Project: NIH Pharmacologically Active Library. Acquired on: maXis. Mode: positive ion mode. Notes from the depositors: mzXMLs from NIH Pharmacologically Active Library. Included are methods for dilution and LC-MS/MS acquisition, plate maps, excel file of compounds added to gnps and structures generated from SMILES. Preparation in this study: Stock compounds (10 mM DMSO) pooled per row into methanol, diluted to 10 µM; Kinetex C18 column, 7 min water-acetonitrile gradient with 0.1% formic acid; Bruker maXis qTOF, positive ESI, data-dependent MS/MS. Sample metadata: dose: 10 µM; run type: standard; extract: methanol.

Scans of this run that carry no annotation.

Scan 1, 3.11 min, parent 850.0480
> 50 %:
807.998
15–50 %:
809.010, 675.983, 583.975, 543.936, 370.168, 768.441, 348.985, 167.156, 319.933, 202.110, 452.067, 495.188
≤ 15 %:
146.016, 279.970, 370.965, 504.801, 677.968, 768.492, 286.170, 195.837, 249.227, 524.809, 313.973, 320.991, 511.238, 609.754, 181.011

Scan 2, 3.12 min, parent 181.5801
> 50 %:
153.049, 163.015, 153.069, 122.038, 136.026, 147.034, 148.056, 135.023, 152.063, 110.033
15–50 %:
125.022, 102.016, 108.022, 164.065, 112.022, 123.027, 89.024, 128.048, 133.047, 96.972, 149.196, 160.069, 116.009, 148.024, 162.963, 178.022, 157.055, 177.054

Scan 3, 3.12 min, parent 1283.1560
> 50 %:
362.151, 318.161
15–50 %:
363.155
≤ 15 %:
319.166, 261.102, 364.152, 303.722, 274.057, 280.880, 888.861, 298.157, 344.151, 134.066, 221.070, 167.213, 711.683, 362.246, 981.672, 141.123, 262.101, 273.106, 291.353, 309.363, 553.112, 191.878, 1151.100, 121.060, 645.789

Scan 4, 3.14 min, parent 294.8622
> 50 %:
145.048, 123.115, 152.117, 202.104, 159.065, 156.106, 143.094, 99.048, 135.095
15–50 %:
153.124, 227.139, 194.079, 151.116, 221.923, 103.095, 245.153, 150.104, 115.039, 195.067, 160.074, 177.117, 108.072, 197.006, 216.122, 170.025, 102.092, 166.160, 101.956

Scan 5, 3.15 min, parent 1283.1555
> 50 %:
362.151, 318.163
15–50 %:
363.156
≤ 15 %:
319.164, 261.106, 249.762, 262.108, 748.393, 327.816, 351.053, 260.808, 272.748, 361.830, 272.022, 364.157, 261.100, 111.030, 361.717, 849.682, 1199.908, 123.850, 240.146, 868.976, 235.808, 301.119, 344.122, 362.026, 158.923

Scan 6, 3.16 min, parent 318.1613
> 50 %:
193.089
15–50 %:
194.090, 192.083, 126.010
≤ 15 %:
171.799, 244.054, 261.100, 245.839, 67.968, 240.970, 140.056, 166.074, 134.939, 217.040, 233.084, 231.137, 206.050, 207.065, 141.024, 220.975, 165.068, 318.159, 272.991, 262.054, 196.091, 245.144, 272.018, 274.009

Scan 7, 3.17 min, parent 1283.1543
> 50 %:
362.151
15–50 %:
318.163, 363.149, 261.104
≤ 15 %:
320.170, 319.156, 122.124, 362.076, 291.975, 802.364, 902.770, 107.966, 1006.755, 364.141, 191.068, 262.102, 706.727, 102.036, 475.819, 697.130, 783.823, 135.001, 1164.094, 363.258, 943.989, 156.053, 362.280, 252.170

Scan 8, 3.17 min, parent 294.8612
> 50 %:
152.116, 135.094, 99.047
15–50 %:
198.882, 216.126, 143.088, 194.075, 115.033, 85.012, 98.035, 150.101, 102.091, 145.104, 133.098, 195.080, 228.148, 114.077, 257.968, 123.841, 217.125

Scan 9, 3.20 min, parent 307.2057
> 50 %:
116.108, 145.048, 202.107
15–50 %:
216.120, 159.065, 123.115, 84.013, 102.030, 200.142, 116.043, 115.042, 208.968, 99.045, 203.112, 101.028, 164.045, 122.913, 102.090, 117.118, 217.125, 242.133, 143.126, 95.080, 137.041, 136.120, 242.936
≤ 15 %:
94.064, 98.010

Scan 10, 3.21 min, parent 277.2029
> 50 %:
135.091, 178.099, 150.102
15–50 %:
152.120, 179.098, 107.061, 108.080, 109.081, 89.950, 123.098, 108.065, 57.952, 136.096, 118.066, 120.063, 199.928, 83.920, 148.095, 150.065, 145.051, 165.112, 106.056, 234.947
≤ 15 %:
169.968, 134.939, 194.089, 133.070, 200.931

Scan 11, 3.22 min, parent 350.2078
> 50 %:
202.108
15–50 %:
143.094, 216.125, 145.051, 159.066, 101.025, 245.144
≤ 15 %:
203.112, 82.063, 102.091, 176.094, 148.992, 128.107, 209.130, 99.045, 123.119, 276.769, 138.127, 228.124, 116.041, 184.090, 184.131, 156.101, 140.139, 141.142, 266.181, 324.208, 101.938

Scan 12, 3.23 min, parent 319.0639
> 50 %:
193.088
15–50 %:
192.083, 203.112, 194.092, 164.902
≤ 15 %:
112.862, 259.008, 167.079, 225.074, 274.011, 170.080, 152.116, 260.157, 260.054, 121.994, 134.039, 165.063, 166.085, 241.106, 166.961, 213.900, 195.103, 87.923, 288.064, 273.008, 271.999, 274.994, 165.831

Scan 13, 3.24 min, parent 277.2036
> 50 %:
178.098, 135.092
15–50 %:
152.118, 150.104, 118.064
≤ 15 %:
179.097, 153.123, 121.076, 151.106, 119.063, 95.062, 107.061, 120.066, 108.079, 136.093, 234.956, 151.184, 133.976, 118.046, 177.828, 199.931, 70.999, 72.952, 117.083, 134.943, 109.077, 109.894, 152.966

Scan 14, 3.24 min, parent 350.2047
> 50 %:
123.115, 202.111, 143.100, 324.226, 202.146
15–50 %:
102.089, 184.136, 205.043, 145.049, 285.181, 302.177, 153.136, 216.130, 239.088
≤ 15 %:
348.199, 156.108

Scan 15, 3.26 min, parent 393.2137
> 50 %:
251.101, 268.127, 294.108, 295.114
15–50 %:
294.163, 93.038, 183.952, 355.107, 202.191, 233.078, 266.071, 149.023, 266.110, 363.319, 110.948, 211.066, 192.082, 237.101, 202.112, 210.193, 223.075, 391.232, 123.118, 159.099, 214.908, 252.101, 210.906, 269.137

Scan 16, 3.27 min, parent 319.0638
> 50 %:
193.088
15–50 %:
192.079, 194.096, 166.073, 272.013, 165.070, 155.073, 274.013, 276.018
≤ 15 %:
161.028, 167.079, 180.966, 275.021, 275.159, 156.039, 72.012, 191.071, 192.038, 195.095, 116.050, 273.718, 263.060, 309.903, 111.057, 154.986, 205.111, 115.046, 262.163

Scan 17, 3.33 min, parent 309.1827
> 50 %:
120.058, 145.050, 216.118, 123.119, 159.068
15–50 %:
202.110, 143.100, 134.105, 146.062, 230.076, 61.030, 122.051, 229.132, 156.063, 99.046, 115.040, 102.097, 124.116, 95.086, 148.068, 136.916, 203.104, 97.096, 215.098, 174.124, 80.876, 105.855, 137.009

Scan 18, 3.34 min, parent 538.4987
> 50 %:
340.032, 268.003, 446.865, 458.863, 392.242, 102.979, 387.103, 194.079, 451.489, 264.968, 363.835, 377.464, 164.948, 297.936, 508.160
15–50 %:
396.816, 451.970, 249.033, 433.934, 453.952, 471.885

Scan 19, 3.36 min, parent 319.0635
> 50 %:
193.089
15–50 %:
192.080, 194.092
≤ 15 %:
274.005, 167.073, 225.080, 165.066, 272.008, 156.098, 105.111, 114.111, 44.996, 178.910, 135.981, 216.097, 96.018, 271.004, 116.015, 137.128, 202.123, 137.083, 192.129, 166.071, 191.077, 195.095, 123.116, 192.178, 92.104

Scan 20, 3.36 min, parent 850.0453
> 50 %:
807.999
15–50 %:
675.978, 808.996, 269.958, 635.957
≤ 15 %:
248.916, 432.923, 655.934, 698.009, 544.974, 339.966, 347.972, 358.170, 471.951, 250.908, 420.911, 656.000, 425.148, 515.219, 543.953, 453.210, 796.995, 463.192, 268.159, 339.933, 473.975, 669.702, 319.919

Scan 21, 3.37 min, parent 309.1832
> 50 %:
120.057, 95.088
15–50 %:
143.033, 159.064, 268.929, 131.003, 243.126, 193.087, 248.013, 129.114, 122.058, 222.071, 220.062, 238.081, 151.040, 140.894

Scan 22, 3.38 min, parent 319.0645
> 50 %:
193.089
15–50 %:
192.081, 194.093, 272.008
≤ 15 %:
191.073, 165.070, 274.005, 168.081, 273.004, 166.203, 196.099, 275.004, 147.940, 160.977, 100.998, 167.077, 195.097, 166.071, 115.057, 51.018, 165.184, 85.100, 197.082, 105.058, 113.856, 62.076, 154.066, 192.882

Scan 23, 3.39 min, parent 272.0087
> 50 %:
193.089, 192.082
15–50 %:
165.073, 76.904, 185.118, 192.938, 192.107, 194.081, 145.068, 88.887, 192.043, 229.066, 167.078, 254.159, 124.120, 184.114, 194.117, 191.079, 252.047, 166.072, 196.119, 198.159, 154.061, 198.131, 117.057, 226.159, 115.050, 158.968

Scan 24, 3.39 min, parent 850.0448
> 50 %:
808.004
15–50 %:
808.993, 319.940, 675.982, 764.475, 655.995, 617.979, 343.908, 618.236, 299.911, 576.864, 630.825, 411.935, 611.027, 451.932, 161.030, 810.013, 334.073, 390.171, 540.963, 368.967, 441.976, 570.481, 285.183, 523.971, 314.305, 412.939, 599.959

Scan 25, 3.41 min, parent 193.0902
> 50 %:
191.073, 115.055
15–50 %:
165.071, 166.071, 135.084, 177.051, 84.119, 190.079, 86.119, 103.052, 100.054, 84.942, 95.067, 150.908, 116.052, 73.897, 126.975, 139.053, 90.906, 168.060, 178.064, 90.047, 167.073, 138.036

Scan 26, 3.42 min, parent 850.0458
> 50 %:
807.999
15–50 %:
544.970, 548.856
≤ 15 %:
675.977, 563.960, 321.937, 655.991, 809.004, 431.969, 348.968, 584.961, 635.964, 267.989, 301.191, 404.969, 478.244, 848.053, 419.989, 432.956, 441.307, 239.964, 543.122, 733.021, 497.805, 330.970, 236.952, 411.939, 288.006

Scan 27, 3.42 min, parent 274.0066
> 50 %:
193.089, 192.081
15–50 %:
165.071, 194.092
≤ 15 %:
191.075, 167.074, 274.004, 272.006, 115.054, 166.070, 190.068, 117.054, 163.057, 168.081, 271.001, 116.053, 193.138, 271.968

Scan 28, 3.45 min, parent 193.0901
> 50 %:
191.073, 165.071
15–50 %:
193.088, 139.055, 167.075, 166.073, 190.066
≤ 15 %:
188.051, 163.057, 162.930, 169.057, 140.060, 126.050, 152.064, 190.040, 134.101, 113.039, 164.062, 115.038, 139.161, 168.057, 174.881, 115.054, 116.062, 191.126, 190.996, 141.064, 87.063

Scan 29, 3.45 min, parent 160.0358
> 50 %:
97.048, 115.055
15–50 %:
139.055, 154.067
≤ 15 %:
153.060, 152.053, 140.058, 152.025, 128.049, 116.054, 117.057, 104.052, 137.042, 141.055, 112.027, 103.054, 123.921, 79.080, 118.864, 136.969, 90.092

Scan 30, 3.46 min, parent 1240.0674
> 50 %:
274.007, 193.087, 272.006
15–50 %:
317.062, 319.065, 275.001, 144.130, 268.022, 194.237, 118.862, 318.072, 1013.327
≤ 15 %:
156.940, 208.129, 252.847, 740.308, 273.007, 909.960, 192.858, 1230.603, 514.790, 193.156, 944.027, 195.092, 299.154, 684.925, 271.267, 730.727

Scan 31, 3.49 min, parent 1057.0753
> 50 %:
136.078, 943.967, 944.010
15–50 %:
115.087, 129.986, 759.196, 545.945, 239.089, 949.709, 1020.931, 652.736, 739.836, 849.984, 1005.947, 520.773, 830.691, 944.095, 751.521, 461.253, 765.724, 824.039, 946.002, 624.472, 629.870, 635.843, 379.000, 590.147, 641.154

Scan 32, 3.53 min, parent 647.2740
> 50 %:
214.040, 216.037
15–50 %:
355.101, 357.101, 212.024, 356.108, 441.989, 213.830, 230.039, 606.078, 180.856, 239.038, 151.922, 212.804, 213.025, 359.245, 215.039, 358.106
≤ 15 %:
319.858, 493.263, 572.294, 185.985, 372.857, 421.013, 284.998, 517.069, 343.993, 553.753

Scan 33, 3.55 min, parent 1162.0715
> 50 %:
241.068
15–50 %:
240.097, 512.684, 282.972, 133.981, 150.805, 181.051, 755.384, 749.924, 813.282, 241.106, 467.335, 823.233, 46.915, 315.163
≤ 15 %:
237.152, 298.208, 949.918, 1013.923, 943.965, 282.768, 655.088, 654.202, 725.694, 910.446, 861.763, 1116.035, 385.264

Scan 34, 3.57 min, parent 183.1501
> 50 %:
98.984
15–50 %:
98.964, 115.053, 148.963, 171.104, 176.051, 124.969, 138.963

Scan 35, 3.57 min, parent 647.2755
> 50 %:
214.039, 355.102, 212.025
15–50 %:
216.040, 357.101, 356.105, 230.036, 215.038
≤ 15 %:
128.956, 215.781, 135.916, 211.013, 205.142, 232.034, 335.074, 391.184, 166.160, 197.051, 210.004, 400.117, 441.809, 146.065, 327.672, 341.355, 140.144, 213.030, 218.047, 478.061

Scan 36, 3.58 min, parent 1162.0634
> 50 %:
241.072
15–50 %:
239.086, 226.983, 238.149, 274.014, 157.027, 239.049, 315.156, 944.968, 271.999, 1014.689, 242.072, 703.055, 181.046
≤ 15 %:
413.961, 594.919, 502.875, 193.959, 764.981, 784.804, 839.952, 128.105, 640.036, 813.372, 823.964, 158.961, 414.934, 1159.603

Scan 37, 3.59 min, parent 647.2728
> 50 %:
214.040, 355.102, 357.098
15–50 %:
212.024, 216.037, 230.036, 356.104
≤ 15 %:
424.487, 358.104, 239.033, 232.028, 210.004, 332.096, 162.037, 146.064, 215.043, 231.049, 359.100, 312.100, 462.986, 183.238, 217.049, 67.006, 106.089, 119.952, 343.044, 200.832, 69.088

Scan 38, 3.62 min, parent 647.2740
> 50 %:
214.039, 355.100, 212.022, 357.098
15–50 %:
216.040, 239.036, 358.101, 357.128, 215.044, 356.100
≤ 15 %:
116.997, 232.032, 142.819, 185.085, 383.762, 224.907, 477.143, 146.048, 347.159, 230.034, 324.251, 181.083, 408.110, 324.878, 470.912, 211.957, 81.059, 146.067

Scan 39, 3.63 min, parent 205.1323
> 50 %:
135.091, 161.108, 177.066, 106.064, 118.067, 132.066
15–50 %:
107.061, 133.073, 119.062, 194.073, 147.092, 197.056, 185.054, 148.078, 194.091, 139.046, 112.045, 110.090, 127.051, 103.028, 107.047, 87.098, 193.093, 104.055, 122.082, 94.063, 117.060, 119.040

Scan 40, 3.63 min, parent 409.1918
> 50 %:
268.130, 310.086, 251.103
15–50 %:
211.072, 311.084, 252.108, 266.115
≤ 15 %:
293.124, 185.056, 312.081, 267.117, 269.133, 282.052, 223.074, 197.055, 207.114, 212.075, 237.092, 135.095, 177.065, 205.100, 233.093, 234.090, 57.981, 87.067, 181.153, 293.842, 70.079

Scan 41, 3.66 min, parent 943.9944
> 50 %:
943.983
15–50 %:
441.061, 776.785, 395.480, 301.205, 441.972, 480.497, 329.245, 633.953, 486.747, 418.803, 271.133, 574.686, 627.924, 682.677, 614.047, 680.136, 354.170, 652.986, 581.385
≤ 15 %:
765.394, 902.124, 662.885, 191.803, 340.076, 691.676

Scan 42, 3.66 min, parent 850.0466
> 50 %:
808.000, 809.011
15–50 %:
564.971, 748.709, 634.584, 277.943, 300.943, 306.998, 523.871, 563.965, 260.927, 562.938, 208.948, 308.919, 638.657, 328.975, 451.927, 572.960, 247.928, 553.992, 656.959, 175.985, 236.962, 657.939, 135.001, 543.957, 805.751, 228.753

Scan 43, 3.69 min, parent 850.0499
> 50 %:
808.000
15–50 %:
675.993, 809.008, 323.166, 411.984, 429.942, 530.914, 760.139, 237.940, 434.991, 714.995, 169.131, 524.189
≤ 15 %:
308.936, 661.691, 167.950, 278.975, 512.372, 693.978, 336.953, 380.210, 543.957, 563.973, 643.833, 159.823, 411.955, 413.281, 506.869

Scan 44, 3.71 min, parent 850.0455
> 50 %:
808.003, 809.004
15–50 %:
675.970, 543.950, 465.963, 701.325, 221.956, 147.011, 357.071, 443.178, 790.971, 438.089, 359.943, 434.875, 583.979, 496.841, 236.952, 331.129, 388.996, 316.160, 603.924, 411.955, 521.022, 563.953, 297.981, 391.008, 622.062, 404.144

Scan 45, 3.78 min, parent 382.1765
> 50 %:
183.150, 156.138
15–50 %:
259.133, 198.111, 252.167, 307.095, 207.100, 215.147, 253.075, 130.139, 143.090, 305.211, 311.882, 234.075, 313.194, 202.109, 139.041, 284.212, 342.212, 197.001, 252.091, 209.147, 298.916, 157.141, 239.059, 239.105
≤ 15 %:
158.988, 324.327

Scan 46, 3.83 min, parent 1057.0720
> 50 %:
943.992, 944.989
15–50 %:
790.731, 850.686, 136.073, 472.940, 501.091, 377.170, 153.992, 946.896, 354.035, 898.791, 637.199, 616.199, 614.846, 380.999, 825.245, 359.014, 848.661, 490.037, 368.340, 419.030, 606.725, 287.081, 865.541, 925.352, 378.842
≤ 15 %:
944.191

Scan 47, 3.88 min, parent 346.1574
> 50 %:
225.135, 252.147, 161.110, 253.153, 196.088, 254.160, 156.078, 217.783, 123.125, 194.101, 147.101, 214.083, 197.121
15–50 %:
296.111, 315.117, 238.134, 202.111, 207.111, 226.152, 153.064, 210.100, 224.111, 184.089, 183.917, 208.097, 211.117, 182.097, 198.113

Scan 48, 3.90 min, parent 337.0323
> 50 %:
108.068, 97.009, 156.015, 152.016, 112.020, 123.123, 112.037, 124.020, 158.024, 126.017, 191.148, 97.029
15–50 %:
185.058, 141.047, 138.038, 183.030, 132.997, 134.011, 161.033, 256.117, 153.015, 216.979, 122.089, 223.131, 139.035, 187.042, 93.042, 140.984

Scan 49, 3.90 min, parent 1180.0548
> 50 %:
259.060
15–50 %:
943.978, 825.833, 563.958, 944.118, 788.801, 647.312, 865.301, 739.982, 213.993, 661.814, 887.099, 706.854, 260.062, 872.247, 260.163, 327.222, 1014.626, 202.809, 941.459, 991.004, 117.922, 813.315, 867.346, 424.905, 485.286, 757.381, 926.284

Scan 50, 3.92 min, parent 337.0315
> 50 %:
152.018
15–50 %:
97.013, 124.023, 108.068, 107.062, 95.060, 112.041, 112.023, 185.042, 139.029
≤ 15 %:
197.005, 153.021, 202.108, 109.074, 109.024, 288.922, 113.018, 133.996, 174.032, 141.049, 183.033, 167.028, 179.038, 107.981, 151.032, 186.042, 93.052, 124.041

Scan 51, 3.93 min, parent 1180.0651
> 50 %:
259.058
15–50 %:
260.058, 738.565, 844.220, 704.015, 943.991, 782.842, 222.148, 153.106, 254.969, 689.380, 817.430, 1146.452, 419.043, 363.964, 637.706, 380.994, 261.101, 650.927, 654.802, 766.843, 741.992, 888.937, 945.996
≤ 15 %:
441.012, 499.742, 1070.967, 1004.760
